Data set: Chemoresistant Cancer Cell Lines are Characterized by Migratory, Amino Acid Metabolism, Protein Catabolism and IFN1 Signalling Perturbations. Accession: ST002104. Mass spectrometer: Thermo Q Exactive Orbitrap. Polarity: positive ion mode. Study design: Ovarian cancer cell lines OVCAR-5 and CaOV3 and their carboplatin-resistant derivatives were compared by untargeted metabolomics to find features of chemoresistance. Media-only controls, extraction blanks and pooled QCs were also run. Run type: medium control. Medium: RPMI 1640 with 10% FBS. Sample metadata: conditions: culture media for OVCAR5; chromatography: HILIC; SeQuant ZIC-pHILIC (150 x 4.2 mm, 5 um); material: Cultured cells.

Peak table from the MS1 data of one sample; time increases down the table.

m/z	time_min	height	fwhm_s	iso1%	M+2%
292.2120	4.32	8.6e5	4	-	-
374.1146	4.32	8.3e5	14	-	-
213.1124	4.32	8.0e5	9	-	-
100.1122	4.32	7.6e5	10	-	-
265.1297	4.32	6.7e5	6	-	-
563.4106	4.32	6.3e5	10	-	-
230.1384	4.32	6.1e5	5	-	-
218.1386	4.32	5.1e5	5	-	-
200.1283	4.32	4.7e5	19	-	-
588.4919	4.34	2.2e6	25	-	-
378.1774	4.34	1.4e6	5	-	-
165.1275	4.34	1.1e6	4	-	-
93.3074	4.34	9.5e5	5	-	-
255.1593	4.34	8.0e5	13	-	-
188.1283	4.34	8.0e5	21	-	-
264.1807	4.34	5.9e5	5	-	-
306.1043	4.34	5.7e5	9	-	-
523.4172	4.34	5.6e5	9	-	-
551.4503	4.34	5.4e5	10	-	-
541.4278	4.34	5.2e5	8	-	-
530.4233	4.35	1.1e6	20	-	-
411.1890	4.35	7.9e5	5	-	-
706.6178	4.35	4.8e5	8	-	-
1069.4213	4.37	7.4e5	5	-	-
210.1489	4.37	5.3e5	5	-	-
116.0708	4.37	5.0e5	6	-	-
279.1589	4.38	2.7e6	15	-	-
340.7609	4.38	2.1e6	7	-	-
170.1177	4.38	1.1e6	20	-	-
228.1231	4.38	1.1e6	9	-	-
243.1338	4.38	1.0e6	14	-	-
109.1013	4.38	8.0e5	18	-	-
324.8258	4.38	6.2e5	5	-	-
868.8735	4.38	5.2e5	8	-	-
167.1066	4.38	5.0e5	26	-	-
683.5415	4.40	2.4e6	17	-	-
705.5837	4.40	9.2e5	23	-	-
668.6196	4.40	8.0e5	15	-	-
209.1647	4.40	7.4e5	18	-	-
811.6017	4.40	6.6e5	36	-	-
199.1693	4.40	5.6e5	13	-	-
449.3490	4.41	7.3e5	14	-	-
450.1699	4.41	7.2e5	10	-	-
480.3457	4.41	5.2e5	8	-	-
950.8169	4.43	1.1e6	5	-	-
232.1543	4.43	7.6e5	15	-	-
147.0006	4.43	5.7e5	5	-	-
284.2222	4.43	5.6e5	11	-	-
144.9727	4.44	1.5e6	11	-	-
950.9317	4.44	1.3e6	5	-	-
855.8400	4.44	9.0e5	7	-	-
310.2377	4.44	6.2e5	12	-	-
324.8657	4.44	5.3e5	10	-	-
352.1551	4.44	4.8e5	5	-	-
149.0232	4.46	1.5e6	19	-	-
876.8799	4.46	1.2e6	6	-	-
528.2018	4.46	1.1e6	17	-	-
149.0598	4.46	9.0e5	16	-	-
787.6678	4.46	8.1e5	36	-	-
174.1126	4.46	6.6e5	19	-	-
214.1802	4.46	5.9e5	14	-	-
253.1433	4.46	5.8e5	10	-	-
718.5653	4.46	5.3e5	13	-	-
612.5544	4.46	5.1e5	7	-	-
697.6522	4.46	5.0e5	8	-	-
378.3484	4.47	2.3e6	18	-	-
342.3081	4.47	2.0e6	14	-	-
208.1625	4.47	1.8e6	13	-	-
217.1799	4.47	1.7e6	11	-	-
314.2771	4.47	1.6e6	15	-	-
267.2683	4.47	1.3e6	16	-	-
684.5460	4.47	1.0e6	16	-	-
204.1232	4.47	8.8e5	17	-	-
303.2530	4.47	8.8e5	15	-	-
320.2792	4.47	8.5e5	12	-	-
239.1275	4.47	8.4e5	24	-	-
710.3828	4.47	7.1e5	35	-	-
375.3305	4.47	6.0e5	7	-	-
264.2534	4.47	5.8e5	6	-	-
421.3171	4.49	2.6e6	12	28	-
234.1336	4.49	1.5e6	12	-	-
950.7094	4.49	1.4e6	10	-	-
191.0856	4.49	1.3e6	14	-	-
239.2369	4.49	1.3e6	15	-	-
225.1486	4.49	9.9e5	15	-	-
787.6016	4.49	8.8e5	26	-	-
208.0969	4.49	8.2e5	21	-	-
249.1846	4.49	8.2e5	31	-	-
251.1851	4.49	7.7e5	6	-	-
251.1026	4.49	7.6e5	34	-	-
813.6164	4.49	7.4e5	19	-	-
675.6744	4.49	7.1e5	7	-	-
332.2015	4.49	6.0e5	16	-	-
784.5819	4.49	5.6e5	12	-	-
244.2271	4.49	5.4e5	9	-	-
185.1174	4.49	5.2e5	27	-	-
163.0755	4.49	4.7e5	10	-	-
186.1126	4.50	2.0e6	16	-	-
217.1071	4.50	2.0e6	17	-	-
481.1756	4.50	1.6e6	14	-	-
731.6049	4.50	1.1e6	16	53	-
754.4103	4.50	7.1e5	11	-	-
187.0969	4.50	6.1e5	7	-	-
227.1874	4.50	5.8e5	16	-	-
325.2351	4.50	5.7e5	6	-	-
209.1541	4.50	5.4e5	10	-	-
438.1804	4.50	4.9e5	10	-	-
712.5785	4.52	3.0e6	15	-	-
813.6837	4.52	1.6e6	19	-	-
404.3734	4.52	1.3e6	16	-	-
734.5680	4.52	1.2e6	19	-	-
410.1381	4.52	1.1e6	15	-	-
169.0859	4.52	1.0e6	11	-	-
647.4587	4.52	7.8e5	16	-	-
950.8104	4.52	7.6e5	14	-	-
758.5683	4.52	7.5e5	11	-	-
145.0300	4.52	6.6e5	5	-	-
150.1125	4.52	5.6e5	5	-	-
259.1658	4.52	4.8e5	8	-	-
145.0009	4.53	1.9e6	3	-	-
558.5085	4.53	1.2e6	16	-	-
810.5985	4.53	1.2e6	29	-	-
193.1434	4.53	8.6e5	18	-	-
249.1345	4.53	7.8e5	24	-	-
219.1746	4.53	7.3e5	17	-	-
239.1141	4.53	6.7e5	17	-	-
291.1950	4.53	5.4e5	11	-	-
379.2821	4.53	5.1e5	16	-	-
761.5869	4.55	2.9e6	55	-	-
315.1741	4.55	2.0e6	16	27	-
211.0966	4.55	1.1e6	15	-	-
552.5068	4.55	7.9e5	9	-	-
452.2846	4.55	7.5e5	25	-	-
836.6121	4.55	7.4e5	15	-	-
785.6523	4.55	7.3e5	39	-	-
239.1752	4.55	7.2e5	14	-	-
158.1541	4.55	6.1e5	14	-	-
178.0943	4.55	5.6e5	9	-	-
191.1793	4.55	5.3e5	10	-	-
144.9621	4.56	3.2e6	7	-	-
789.6173	4.56	2.0e6	55	-	-
146.9602	4.56	1.4e6	8	-	-
397.2712	4.56	1.2e6	14	-	-
111.1169	4.56	9.7e5	25	-	-
369.2404	4.56	6.3e5	20	-	-
230.0939	4.56	5.4e5	7	-	-
770.6697	4.56	5.4e5	26	-	-
834.6006	4.56	5.1e5	13	-	-
383.3994	4.58	1.2e6	7	-	-
146.9963	4.58	9.6e5	5	-	-
143.0704	4.58	7.5e5	15	-	-
144.1023	4.58	6.4e5	14	-	-
811.6692	4.58	6.2e5	33	-	-
161.0809	4.58	6.0e5	9	-	-
179.0734	4.58	5.8e5	18	-	-
402.3395	4.58	5.4e5	12	-	-
195.1228	4.59	2.3e6	26	-	-
160.0968	4.59	1.7e6	24	-	-
184.0606	4.59	1.2e6	28	-	-
591.4955	4.59	1.1e6	27	-	-
949.8018	4.59	7.0e5	19	-	-
187.0602	4.59	6.3e5	23	-	-
774.5987	4.59	6.0e5	41	-	-
181.0691	4.61	7.0e5	17	-	-
171.1491	4.61	4.9e5	10	-	-
440.1488	4.63	2.1e6	24	32	-
90.0914	4.63	5.8e5	16	-	-
212.1491	4.63	5.0e5	10	-	-
403.1293	4.64	6.9e5	18	-	-
113.0710	4.64	6.4e5	17	-	-
174.0552	4.67	7.9e5	19	-	-
616.4063	4.69	1.9e6	26	38	-
114.0550	4.69	8.5e5	16	-	-
288.2895	4.69	7.5e5	40	-	-
211.1441	4.69	6.1e5	17	-	-
402.1263	4.70	2.7e6	25	-	-
619.5268	4.70	1.3e6	23	40	-
119.0897	4.70	4.8e5	8	-	-
144.9727	4.72	2.6e6	9	-	-
616.5777	4.72	1.1e6	34	-	-
145.0303	4.72	1.0e6	13	-	-
217.0336	4.72	4.7e5	15	-	-
121.9581	4.73	5.1e5	27	-	-
267.1452	4.75	1.7e6	58	-	-
91.0543	4.75	1.7e6	5	-	-
162.9845	4.75	1.1e6	42	-	-
106.0864	4.75	8.1e5	64	-	-
146.9607	4.76	1.2e6	8	-	-
146.9960	4.76	1.0e6	6	-	-
239.1389	4.76	8.1e5	31	-	-
224.0584	4.76	7.9e5	19	-	-
142.0861	4.76	6.9e5	29	-	-
144.9629	4.78	2.7e6	6	-	-
112.0870	4.78	2.6e6	86	-	-
145.0044	4.78	2.4e6	13	-	-
355.1141	4.78	2.1e6	6	-	-
240.7941	4.78	7.4e5	6	-	-
593.6430	4.78	5.5e5	16	-	-
91.0543	4.79	1.7e6	4	-	-
194.1176	4.79	8.1e5	58	-	-
977.8351	4.79	6.0e5	13	-	-
812.6132	4.81	1.1e6	25	-	-
389.8119	4.81	1.1e6	5	-	-
128.1071	4.81	8.7e5	50	-	-
580.5385	4.81	7.7e5	7	-	-
361.3219	4.81	5.9e5	5	-	-
246.1698	4.82	1.5e6	17	-	-
172.1163	4.82	8.2e5	43	-	-
790.6203	4.82	5.1e5	8	-	-
186.1124	4.82	5.0e5	9	-	-
734.4094	4.85	5.3e5	13	-	-
146.0813	4.87	5.4e5	15	-	-
146.9318	4.88	7.4e5	26	-	-
375.1227	4.88	6.4e5	19	-	-
144.1021	4.88	5.5e5	5	-	-
375.2392	4.90	7.1e5	8	-	-
480.3162	4.91	9.9e5	50	-	-
417.0365	4.94	7.6e5	24	-	-
190.1075	4.97	1.1e6	53	-	-
279.1588	4.97	7.0e5	23	-	-
707.2259	4.99	1.2e6	23	-	-
150.1124	4.99	6.6e5	35	-	-
164.9815	4.99	6.5e5	36	-	-
249.1848	4.99	6.3e5	12	-	-
743.1816	5.00	7.3e5	23	-	-
133.9597	5.00	4.9e5	14	-	-
814.6873	5.02	1.0e6	7	-	-
523.3595	5.02	9.3e5	35	-	-
580.5376	5.02	4.9e5	6	-	-
145.0010	5.03	3.1e6	5	-	-
144.9595	5.03	1.7e6	6	-	-
146.9997	5.03	1.4e6	10	-	-
450.3794	5.03	5.9e5	6	-	-
353.1876	5.03	5.9e5	6	-	-
158.0813	5.05	1.0e6	26	-	-
214.0998	5.05	9.1e5	77	-	-
114.0551	5.05	8.0e5	16	-	-
177.0744	5.05	6.2e5	17	-	-
370.0407	5.05	4.7e5	9	-	-
391.0723	5.06	2.5e6	46	27	-
415.0386	5.06	1.2e6	35	-	-
353.0814	5.06	9.4e5	12	-	-
142.0861	5.06	5.7e5	16	-	-
146.9643	5.08	9.6e5	8	-	-
146.0813	5.08	7.2e5	14	-	-
340.3483	5.08	6.9e5	9	-	-
705.5840	5.08	5.9e5	17	-	-
378.3483	5.08	5.6e5	8	-	-
348.7728	5.09	1.0e6	15	-	-
336.1803	5.09	5.2e5	5	-	-
340.7607	5.09	5.1e5	9	-	-
387.3103	5.11	3.1e6	138	-	-
91.0545	5.11	2.8e6	41	-	-
642.6031	5.11	2.8e6	88	-	-
586.1859	5.11	9.0e5	63	-	-
706.2280	5.12	2.4e6	26	-	-
733.4061	5.12	8.7e5	34	-	-
187.0601	5.12	7.6e5	23	-	-
120.9823	5.12	5.3e5	17	-	-
145.0013	5.14	2.8e6	5	-	-
224.1281	5.14	1.1e6	38	-	-
687.2145	5.16	1.1e6	31	-	-
787.6670	5.16	6.6e5	17	-	-
591.6446	5.16	6.3e5	14	-	-
215.0939	5.16	5.1e5	8	-	-
121.9582	5.17	6.6e5	14	-	-
790.6213	5.17	5.9e5	14	-	-
728.2101	5.19	2.0e6	28	58	-
564.2042	5.19	1.6e6	37	39	-
196.0969	5.19	1.5e6	35	-	-
235.9378	5.19	9.0e5	15	-	-
156.1385	5.19	7.4e5	55	-	-
144.9976	5.20	3.2e6	24	-	-
145.0294	5.20	1.7e6	97	-	-
146.9607	5.20	1.7e6	8	-	-
146.9964	5.20	1.5e6	11	-	-
398.1741	5.20	1.5e6	29	-	-
356.1163	5.20	1.3e6	35	-	-
151.8616	5.20	1.1e6	16	-	-
388.3139	5.20	1.0e6	66	-	-
523.2229	5.20	9.3e5	33	-	-
235.8734	5.20	5.2e5	5	-	-
88.2781	5.20	5.0e5	25	-	-
709.1961	5.22	9.6e5	25	-	-
114.0372	5.22	7.7e5	51	-	-
158.0599	5.22	5.6e5	7	-	-
104.0707	5.23	1.8e6	53	-	-
481.2110	5.23	6.8e5	10	-	-
115.0949	5.25	2.9e6	52	-	-
147.0027	5.25	1.6e6	4	-	-
353.0711	5.25	9.7e5	7	-	-
331.1085	5.25	8.5e5	35	-	-
353.0443	5.25	5.1e5	10	-	-
172.0967	5.26	6.1e5	10	-	-
144.9584	5.28	1.5e6	7	-	-
369.1114	5.28	1.2e6	18	-	-
193.1053	5.28	6.8e5	46	-	-
255.0973	5.28	6.5e5	14	-	-
186.1239	5.29	1.2e6	59	-	-
663.4542	5.29	4.9e5	19	-	-
105.0336	5.31	1.6e6	23	-	-
164.9816	5.31	5.4e5	8	-	-
185.1284	5.34	1.1e6	43	-	-
142.0861	5.35	4.7e5	7	-	-
145.0017	5.37	3.2e6	6	-	-
144.9665	5.37	3.0e6	12	-	-
141.1136	5.37	2.6e6	95	-	-
471.3540	5.37	1.6e6	53	-	-
146.9642	5.37	1.3e6	13	-	-
212.8971	5.37	1.2e6	72	-	-
174.0551	5.37	1.2e6	24	-	-
233.9392	5.37	1.0e6	15	-	-
739.6056	5.37	7.6e5	13	-	-
179.0898	5.38	2.6e6	67	-	-
151.0967	5.38	2.5e6	44	-	-
147.0256	5.38	8.2e5	63	-	-
118.0652	5.38	7.8e5	44	-	-
158.0814	5.38	7.5e5	35	-	-
380.1634	5.40	2.9e6	38	19	-
144.9372	5.40	2.1e6	70	-	-
145.0056	5.40	2.0e6	8	-	-
138.0662	5.40	1.1e6	36	-	-
147.0037	5.40	9.6e5	6	-	-
190.0862	5.40	5.7e5	18	-	-
130.0861	5.40	5.4e5	24	-	-
814.6863	5.43	7.9e5	8	-	-
132.1019	5.43	7.3e5	100	-	-
211.1078	5.44	2.2e6	46	-	-
171.1491	5.44	4.8e5	5	-	-
210.8988	5.46	1.2e6	99	-	-
508.7058	5.46	5.5e5	10	-	-
168.1229	5.47	1.5e6	27	-	-
643.6061	5.47	1.3e6	52	-	-
131.9616	5.47	1.1e6	38	-	-
394.2892	5.47	8.1e5	15	-	-
336.1804	5.47	5.9e5	7	-	-
250.0509	5.47	5.4e5	13	-	-
241.1546	5.47	4.7e5	10	-	-
373.0615	5.50	6.8e5	26	-	-
146.0813	5.52	5.7e5	14	-	-
144.9638	5.54	2.3e6	10	-	-
358.0908	5.54	7.6e5	31	-	-
90.0915	5.54	5.9e5	13	-	-
392.2875	5.55	5.1e5	17	-	-
103.9509	5.55	5.0e5	17	-	-
287.8148	5.55	4.8e5	6	-	-
123.9645	5.57	2.7e6	88	-	-
95.0605	5.57	1.2e6	5	-	-
147.9775	5.58	2.4e6	101	-	-
146.9331	5.58	9.7e5	84	-	-
144.1030	5.58	8.0e5	8	-	-
190.0500	5.58	7.6e5	28	-	-
402.1262	5.58	6.1e5	10	-	-
158.0600	5.58	5.9e5	10	-	-
279.0910	5.58	4.9e5	9	-	-
244.8784	5.60	1.8e6	45	-	-
146.9709	5.60	1.8e6	9	-	-
196.0640	5.60	1.0e6	61	-	-
172.0967	5.60	6.0e5	9	-	-
146.9682	5.61	2.0e6	38	-	-
616.5774	5.61	8.4e5	9	-	-
255.0975	5.61	4.8e5	9	-	-
147.0008	5.63	3.1e6	8	-	-
333.8114	5.63	1.3e6	6	-	-
144.9664	5.64	3.2e6	13	-	-
616.4070	5.64	5.8e5	8	-	-
146.9642	5.66	1.3e6	15	-	-
706.2271	5.66	6.0e5	7	-	-
123.0598	5.67	7.0e5	18	-	-
739.6058	5.67	5.7e5	15	-	-
246.8762	5.69	9.2e5	38	-	-
336.1802	5.69	6.7e5	7	-	-
202.1071	5.69	6.4e5	14	-	-
397.0805	5.70	9.1e5	63	-	-
329.8448	5.70	5.8e5	12	-	-
377.0947	5.70	5.2e5	8	-	-
215.0354	5.72	1.5e6	54	-	-
144.9340	5.72	1.4e6	54	-	-
146.9680	5.73	1.8e6	5	-	-
235.8883	5.73	8.2e5	6	-	-
217.0334	5.73	6.9e5	56	-	-
814.6881	5.73	6.8e5	7	-	-
146.9924	5.75	2.3e6	118	-	-
235.9377	5.75	9.9e5	9	-	-
226.9126	5.75	6.8e5	32	-	-
326.8231	5.75	6.7e5	13	-	-
221.0345	5.75	6.0e5	31	-	-
418.7765	5.75	5.6e5	4	-	-
190.0500	5.75	5.0e5	6	-	-
331.8138	5.75	4.8e5	7	-	-
221.1215	5.76	2.2e6	27	-	-
145.0262	5.76	1.7e6	30	-	-
232.1543	5.76	1.3e6	35	-	-
147.0285	5.78	8.1e5	123	-	-
224.9142	5.79	8.0e5	23	-	-
190.0860	5.79	5.5e5	11	-	-
90.0914	5.79	4.9e5	10	-	-
242.0999	5.81	2.3e6	65	-	-
146.9577	5.81	1.9e6	5	-	-
233.9546	5.81	1.0e6	23	-	-
